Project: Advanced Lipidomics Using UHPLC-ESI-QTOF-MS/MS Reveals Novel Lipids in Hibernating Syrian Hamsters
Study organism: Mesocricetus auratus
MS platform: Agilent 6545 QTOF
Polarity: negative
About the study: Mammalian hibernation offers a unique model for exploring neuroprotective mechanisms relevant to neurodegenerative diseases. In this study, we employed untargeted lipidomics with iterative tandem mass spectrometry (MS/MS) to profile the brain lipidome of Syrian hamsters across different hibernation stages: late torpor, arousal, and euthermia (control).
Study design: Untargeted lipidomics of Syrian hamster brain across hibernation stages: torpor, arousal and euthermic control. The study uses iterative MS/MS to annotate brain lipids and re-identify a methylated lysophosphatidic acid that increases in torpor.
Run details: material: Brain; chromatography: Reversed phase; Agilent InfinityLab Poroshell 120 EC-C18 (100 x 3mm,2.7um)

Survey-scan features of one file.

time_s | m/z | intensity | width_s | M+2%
43 | 225.0769 | 1.0e3 | 8 | -
43 | 323.1134 | 1.0e3 | 6 | -
43 | 247.1185 | 9.9e2 | 6 | -
43 | 369.1172 | 9.8e2 | 7 | -
43 | 295.0817 | 9.8e2 | 4 | -
43 | 355.1384 | 9.6e2 | 8 | -
43 | 297.0971 | 9.4e2 | 9 | -
43 | 223.0607 | 9.4e2 | 6 | -
43 | 387.1286 | 8.8e2 | 4 | -
43 | 95.0137 | 7.8e2 | 13 | -
43 | 69.0346 | 7.8e2 | 5 | -
44 | 259.1181 | 2.8e3 | 5 | -
44 | 219.0870 | 2.7e3 | 5 | -
44 | 182.0452 | 2.6e3 | 6 | -
44 | 232.0456 | 2.4e3 | 5 | -
44 | 271.1174 | 2.2e3 | 9 | -
44 | 421.1861 | 2.2e3 | 10 | -
44 | 439.1964 | 2.1e3 | 4 | -
44 | 139.0398 | 1.9e3 | 12 | -
44 | 125.0606 | 1.8e3 | 12 | -
44 | 155.0353 | 1.8e3 | 8 | -
44 | 126.0026 | 1.7e3 | 4 | -
44 | 311.1130 | 1.7e3 | 8 | -
44 | 168.0269 | 1.7e3 | 6 | -
44 | 143.0713 | 1.5e3 | 19 | -
44 | 155.0709 | 1.5e3 | 13 | -
44 | 158.0821 | 1.5e3 | 4 | -
44 | 405.1901 | 1.5e3 | 10 | -
44 | 423.2012 | 1.3e3 | 10 | -
44 | 197.0819 | 1.3e3 | 12 | -
44 | 214.0479 | 1.1e3 | 6 | -
44 | 100.0407 | 1.0e3 | 5 | -
44 | 441.2115 | 9.5e2 | 12 | -
44 | 186.0776 | 8.4e2 | 7 | -
44 | 73.0296 | 7.1e2 | 13 | -
45 | 101.0243 | 3.1e3 | 7 | -
45 | 201.0385 | 2.9e3 | 3 | -
45 | 93.0342 | 2.6e3 | 8 | -
45 | 43.0193 | 2.4e3 | 5 | -
45 | 171.0278 | 2.2e3 | 4 | -
